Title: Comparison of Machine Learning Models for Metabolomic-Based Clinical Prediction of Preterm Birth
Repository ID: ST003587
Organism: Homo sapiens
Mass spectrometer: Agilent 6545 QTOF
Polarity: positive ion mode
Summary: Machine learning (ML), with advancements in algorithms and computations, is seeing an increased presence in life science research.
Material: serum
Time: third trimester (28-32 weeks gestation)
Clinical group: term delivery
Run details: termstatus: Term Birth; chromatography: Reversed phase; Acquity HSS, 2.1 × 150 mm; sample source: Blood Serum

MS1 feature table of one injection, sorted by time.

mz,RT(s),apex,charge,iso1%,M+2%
774.942,282,1.9e3,-,-,-
283.006,282,1.4e3,-,-,-
357.117,282,1.2e3,-,-,-
143.118,282,1.1e3,-,-,-
91.054,282,9.9e2,-,-,-
678.393,282,9.4e2,-,-,-
622.354,282,8.0e2,-,-,-
670.881,282,7.9e2,-,-,-
103.054,283,4.7e3,1,8,-
735.436,283,3.0e3,-,-,-
783.947,283,2.0e3,2,80,-
397.158,283,1.7e3,-,-,-
291.080,283,1.5e3,-,-,-
559.263,283,1.0e3,-,-,-
213.073,283,9.7e2,-,-,-
569.313,283,3.9e3,1,25,-
624.370,283,3.6e3,1,32,9
386.204,283,2.1e3,1,23,-
831.479,283,1.1e3,-,-,-
720.411,283,1.0e3,-,-,-
285.064,283,8.7e2,-,-,-
283.114,283,1.3e3,-,-,-
726.414,284,9.4e2,2,80,-
775.444,284,2.0e3,1,28,-
301.161,284,9.9e2,-,-,-
616.738,284,1.2e3,2,69,-
480.191,284,1.2e3,2,48,-
838.480,284,8.2e2,-,-,-
921.428,285,3.5e3,-,-,-
597.766,285,3.1e3,2,62,-
461.217,285,2.6e3,2,44,-
411.495,285,2.1e3,3,61,-
216.099,285,9.6e2,-,-,-
608.756,285,2.8e3,2,60,-
320.463,285,1.5e3,3,43,-
587.335,285,8.2e2,1,53,-
383.130,285,6.0e3,1,13,-
343.135,285,1.5e3,-,-,-
775.945,285,9.4e2,-,-,-
782.945,285,8.1e2,-,-,-
414.234,286,1.1e3,-,-,-
253.140,286,1.1e3,-,-,-
126.091,286,3.3e3,-,-,-
544.712,286,2.3e3,2,56,-
536.729,286,2.3e3,2,56,-
839.982,286,1.4e3,2,66,-
307.114,286,8.9e2,-,-,-
363.477,286,3.7e3,3,53,-
251.175,286,2.5e3,1,16,-
554.249,286,2.4e3,2,58,-
677.397,286,2.0e3,-,-,-
830.476,286,2.0e3,2,75,-
736.438,286,1.2e3,-,-,-
573.223,286,1.2e3,2,50,-
789.460,286,8.8e2,-,-,-
382.485,287,1.9e3,3,49,-
239.088,287,1.8e3,-,-,-
495.276,287,1.5e3,1,31,-
792.199,287,1.4e3,-,-,-
199.094,287,1.2e3,-,-,-
131.001,287,1.0e3,-,-,-
255.120,287,6.0e3,1,11,-
642.868,287,9.7e2,-,-,-
345.150,288,3.3e3,1,17,-
792.400,288,1.0e3,-,-,-
791.597,288,8.8e2,1,55,-
261.065,288,8.8e2,-,-,-
306.205,288,4.3e3,1,20,-
666.270,288,4.3e3,2,70,-
391.192,288,3.9e3,1,17,-
655.279,288,3.1e3,2,63,-
449.837,288,2.2e3,3,60,-
301.456,288,1.9e3,3,52,-
791.998,288,1.7e3,-,-,-
839.481,288,1.6e3,-,-,-
674.252,288,1.4e3,2,64,-
452.182,288,1.1e3,-,-,-
211.142,288,8.5e2,-,-,-
269.135,288,6.0e3,1,13,-
432.707,288,3.4e3,2,43,-
791.798,288,1.7e3,-,-,-
886.389,288,1.0e3,1,48,-
676.668,288,8.2e2,3,106,-
161.057,289,1.2e3,-,-,-
781.948,289,8.0e2,-,-,-
165.088,289,5.1e3,1,11,-
251.124,289,2.9e3,-,-,-
451.680,289,2.3e3,-,-,-
886.010,289,1.2e3,2,132,-
197.078,289,1.1e3,-,-,-
950.548,289,1.1e3,2,99,-
252.156,289,8.7e2,-,-,-
318.164,290,1.7e3,2,29,-
613.339,290,1.7e3,-,-,-
895.014,290,1.3e3,2,101,-
272.184,290,1.1e3,-,-,-
698.403,290,1.0e3,2,73,-
215.125,290,9.0e2,-,-,-
782.450,290,8.1e2,-,-,-
181.083,290,5.7e3,-,-,-
475.324,290,3.1e3,1,22,-
311.079,290,1.3e3,-,-,-
594.843,290,1.2e3,-,-,-
219.060,290,1.0e3,-,-,-
191.067,290,9.8e2,-,-,-
184.133,290,9.1e2,-,-,-
203.066,290,8.5e2,-,-,-
144.549,290,1.5e3,-,-,-
942.045,290,1.2e3,2,75,-
120.538,290,9.2e2,-,-,-
887.013,290,8.9e2,2,64,-
201.111,291,2.6e3,-,-,-
123.080,291,2.4e3,1,13,-
297.179,291,2.3e3,1,17,-
95.085,291,1.5e3,-,-,-
957.568,291,1.4e3,1,53,-
151.075,291,1.3e3,-,-,-
788.464,291,1.2e3,-,-,-
263.086,291,1.2e3,-,-,-
224.125,291,2.5e3,-,-,-
538.808,291,1.5e3,1,29,-
247.054,291,1.3e3,-,-,-
941.543,291,1.2e3,1,76,-
416.283,291,9.9e2,-,-,-
951.550,291,8.1e2,-,-,-
846.503,292,1.9e3,-,-,-
273.129,292,1.3e3,-,-,-
997.078,292,8.4e2,2,122,-
172.133,292,1.1e3,-,-,-
483.274,292,1.2e3,2,57,-
212.125,292,9.9e2,-,-,-
594.343,293,1.5e3,-,-,-
847.503,293,1.0e3,1,39,-
372.224,293,1.5e3,-,-,-
525.301,293,9.2e2,1,38,-
288.158,293,8.2e2,-,-,-
317.156,293,4.2e3,-,-,-
140.107,293,1.5e3,-,-,-
253.104,294,5.4e3,1,10,-
315.136,294,2.2e3,1,18,-
162.089,294,1.2e3,-,-,-
254.138,294,7.8e2,-,-,-
153.055,294,4.7e3,-,-,-
539.309,294,1.7e3,1,22,-
182.088,295,1.7e3,2,16,-
899.530,295,7.9e2,-,-,-
217.154,295,4.4e3,1,9,-
182.190,295,1.2e3,-,-,-
483.287,295,9.2e2,1,34,-
268.151,295,1.2e3,-,-,-
243.119,296,3.5e3,1,13,-
383.195,296,2.9e3,1,22,-
199.094,296,2.2e3,-,-,-
486.189,296,9.7e2,2,54,-
297.094,296,1.1e3,-,-,-
657.370,296,8.1e2,1,66,-
340.177,296,1.8e3,2,34,-
345.187,296,1.4e3,-,-,-
238.143,297,1.6e3,-,-,-
132.080,297,1.1e3,-,-,-
159.092,297,1.0e3,-,-,-
178.086,297,1.7e3,-,-,-
649.876,297,1.5e3,-,-,-
109.064,297,1.5e3,-,-,-
279.180,298,1.8e3,1,19,-
705.411,298,1.7e3,-,-,-
140.095,298,1.5e3,-,-,-
183.101,298,1.4e3,-,-,-
435.218,298,2.4e3,-,-,-
169.086,298,1.5e3,-,-,-
742.302,299,1.8e3,1,37,-
263.124,299,1.4e3,-,-,-
460.310,299,8.6e2,-,-,-
165.088,299,1.5e3,-,-,-
211.131,299,9.2e2,-,-,-
650.379,299,1.5e3,2,48,-
213.146,299,9.6e2,-,-,-
207.099,300,2.8e3,-,-,-
164.557,300,1.3e3,-,-,-
231.122,301,2.3e3,-,-,-
221.114,301,2.9e3,1,17,-
204.104,301,1.6e3,-,-,-
705.912,301,1.4e3,-,-,-
175.073,301,1.6e3,-,-,-
372.224,301,1.0e3,-,-,-
816.479,302,1.7e3,2,77,-
760.944,302,1.6e3,2,90,-
362.188,302,2.1e3,2,24,-
279.119,302,2.2e3,1,12,-
111.080,303,3.1e3,-,-,-
235.093,303,2.5e3,1,17,-
153.090,303,1.8e3,-,-,-
872.012,303,1.3e3,2,110,-
181.084,303,2.2e3,-,-,-
114.091,304,1.6e3,-,-,-
219.099,304,9.3e2,-,-,-
927.546,304,1.4e3,1,62,-
817.481,304,9.3e2,-,-,-
199.094,305,5.3e3,1,10,-
244.107,305,1.2e3,-,-,-
188.070,305,1.1e3,-,-,-
201.111,305,1.0e3,-,-,-
361.182,305,5.0e3,-,-,-
401.176,305,2.3e3,1,18,-
359.166,305,1.5e3,-,-,-
386.273,305,1.4e3,-,-,-
149.551,305,1.1e3,-,-,-
983.080,305,8.8e2,2,143,-
479.244,305,1.6e3,1,24,-
263.086,305,1.2e3,-,-,-
509.291,306,3.4e3,-,-,-
251.184,306,2.3e3,1,12,-
150.089,306,1.7e3,-,-,-
279.083,306,1.7e3,-,-,-
928.048,306,1.2e3,-,-,-
281.173,306,1.2e3,-,-,-
177.088,306,2.9e3,1,12,-
212.059,306,1.2e3,-,-,-
499.216,306,8.8e2,1,31,-
124.557,307,2.0e3,-,-,-
335.137,307,1.9e3,-,-,-
145.070,307,1.2e3,-,-,-
189.088,307,3.2e3,1,14,-
389.213,307,1.2e3,-,-,-
213.146,307,9.0e2,-,-,-
384.203,307,1.3e3,2,38,-
207.062,308,1.8e3,1,18,-
253.104,308,2.4e3,1,14,-
104.044,308,1.1e3,-,-,-
233.114,308,1.2e3,-,-,-
287.145,309,2.1e3,-,-,-
682.238,309,8.1e2,2,75,-
232.985,310,3.8e3,1,9,-
674.256,310,7.8e2,2,73,-
163.549,310,1.2e3,-,-,-
143.035,310,8.4e2,-,-,-
247.093,311,1.1e3,-,-,-
157.133,311,1.0e3,-,-,-
267.994,312,1.5e3,-,-,-
313.125,312,8.8e2,-,-,-
240.120,312,4.4e3,-,-,-
553.317,312,2.2e3,1,23,-
430.299,312,1.4e3,-,-,-
405.208,312,4.4e3,1,41,-
267.155,312,2.9e3,1,14,-
164.104,312,2.4e3,-,-,-
131.085,312,1.6e3,-,-,-
523.270,312,8.6e2,-,-,-
188.083,313,1.8e3,-,-,-
107.512,313,1.7e3,-,-,-
341.155,313,7.8e2,-,-,-
135.044,313,2.4e3,1,13,-
128.026,313,8.3e2,-,-,-
194.117,314,1.8e3,-,-,-
167.106,314,1.0e3,-,-,-
263.124,314,9.7e2,-,-,-
86.999,314,8.0e2,-,-,-
291.111,315,4.3e3,-,-,-
123.056,315,3.1e3,-,-,-
217.106,315,2.9e3,1,20,-
403.192,315,1.9e3,-,-,-
207.158,315,4.3e3,-,-,-
725.743,316,1.1e3,2,54,-
283.114,316,3.2e3,1,14,-
731.756,316,1.6e3,2,63,-
728.748,316,1.5e3,2,67,-
130.123,316,1.5e3,-,-,-
736.732,316,9.4e2,2,77,-
491.490,316,9.1e2,3,89,-
739.739,316,9.3e2,2,73,-
428.229,316,8.8e2,-,-,-
321.130,318,5.1e3,1,14,-
227.089,318,1.5e3,-,-,-
295.150,318,1.2e3,-,-,-
386.240,318,8.5e2,-,-,-
237.109,319,2.2e3,1,13,-
429.171,319,9.0e2,-,-,-
327.140,319,1.9e3,1,15,-
287.124,319,1.2e3,-,-,-
597.343,319,1.1e3,1,33,-
223.093,320,2.7e3,-,-,-
474.325,320,1.3e3,1,24,-
186.148,321,1.8e3,-,-,-
450.240,321,1.4e3,-,-,-
246.118,321,9.5e2,-,-,-
231.023,321,2.0e3,-,-,-
480.284,321,1.9e3,-,-,-
228.128,321,8.6e2,-,-,-
449.234,322,3.4e3,-,-,-
205.122,322,8.7e2,-,-,-
265.104,322,8.2e2,-,-,-
171.049,322,9.7e2,-,-,-
189.096,323,1.1e3,-,-,-
293.135,323,9.7e2,-,-,-
243.119,323,2.7e3,-,-,-
208.169,323,1.1e3,-,-,-
240.193,323,9.2e2,-,-,-
215.065,324,2.5e3,-,-,-
447.218,324,2.4e3,1,19,-
225.109,324,4.2e3,1,13,-
194.086,324,1.7e3,-,-,-
197.116,324,2.4e3,1,13,-
332.178,324,7.9e2,-,-,-
359.202,325,9.9e2,-,-,-
331.171,325,1.7e3,-,-,-
305.134,325,1.2e3,-,-,-
657.697,325,9.8e2,-,-,-
630.740,326,3.6e3,2,64,-
197.078,326,3.3e3,-,-,-
286.200,326,1.2e3,-,-,-
646.708,326,9.8e2,1,35,-
127.538,326,9.6e2,-,-,-
438.800,326,9.2e2,3,58,-
652.722,326,7.8e2,2,80,-
641.731,326,1.4e3,2,64,-
219.060,326,1.2e3,-,-,-
369.150,326,7.8e2,-,-,-
649.714,326,1.1e3,2,64,-
163.133,327,5.7e3,-,-,-
209.114,327,4.4e3,1,12,-
247.086,327,1.5e3,-,-,-
107.070,327,9.5e2,-,-,-
145.017,327,9.1e2,-,-,-
518.351,327,8.4e2,-,-,-
493.260,327,2.1e3,-,-,-
101.043,327,9.1e2,-,-,-
223.168,328,1.9e3,1,15,-
221.077,328,9.5e2,-,-,-
494.265,328,8.1e2,-,-,-
279.119,329,2.0e3,-,-,-
313.125,329,8.8e2,-,-,-
282.205,329,1.1e3,-,-,-
183.062,329,9.1e2,-,-,-
191.067,329,4.7e3,1,11,-
123.080,330,2.0e3,1,17,-
213.049,330,7.8e2,-,-,-
225.109,330,5.3e3,-,-,-
235.093,330,1.6e3,-,-,-
160.057,330,9.9e2,-,-,-
125.541,330,3.5e3,-,-,-
180.033,330,2.7e3,-,-,-
165.067,330,1.5e3,-,-,-
284.056,330,1.5e3,-,-,-
255.057,330,1.2e3,-,-,-
400.289,330,1.1e3,-,-,-
209.048,330,1.0e3,-,-,-
95.085,330,8.8e2,-,-,-
415.162,331,4.9e3,1,15,-
421.179,331,4.0e3,1,15,-
139.006,331,4.0e3,-,-,-
171.101,331,3.7e3,1,11,-
268.085,331,2.4e3,-,-,-
491.244,331,2.0e3,1,23,-
335.143,331,1.5e3,-,-,-
259.119,331,1.5e3,-,-,-
291.179,331,1.4e3,-,-,-
135.048,331,1.3e3,-,-,-
603.266,331,1.0e3,-,-,-
227.125,331,3.0e3,1,13,-
125.096,331,1.8e3,-,-,-
283.049,331,1.5e3,-,-,-
153.091,331,9.6e2,-,-,-
111.543,331,8.1e2,-,-,-
309.166,331,7.8e2,-,-,-
223.130,331,2.7e3,-,-,-
309.130,331,2.1e3,-,-,-
230.098,332,1.1e3,-,-,-
465.205,332,1.1e3,-,-,-
215.128,332,5.6e3,1,11,-
345.187,332,1.2e3,-,-,-
567.333,332,4.2e3,1,25,-
233.137,332,3.0e3,1,18,-
375.197,333,2.7e3,1,31,-
156.560,333,1.9e3,2,15,-
136.046,333,9.5e2,-,-,-
537.286,333,1.3e3,-,-,-
101.059,333,9.5e2,-,-,-
271.151,333,3.1e3,1,16,-
329.155,334,1.1e3,-,-,-
277.101,334,3.8e3,1,9,-
339.017,334,9.0e2,-,-,-
208.034,335,2.5e3,-,-,-
241.104,335,2.3e3,-,-,-
217.989,335,1.7e3,-,-,-
234.993,335,1.0e3,-,-,-
202.017,335,4.5e3,1,9,-
206.114,335,2.3e3,1,18,-
267.119,335,2.2e3,-,-,-
231.170,335,1.4e3,-,-,-
403.228,335,8.8e2,-,-,-
197.115,336,2.7e3,-,-,-
262.986,336,8.8e2,-,-,-
444.314,336,1.5e3,1,24,-
331.150,336,4.6e3,1,16,-
611.359,336,2.4e3,1,28,-
281.098,336,1.3e3,-,-,-
235.153,336,8.3e2,-,-,-
205.083,337,1.6e3,-,-,-
237.145,337,1.3e3,-,-,-
249.109,337,4.0e3,1,14,-
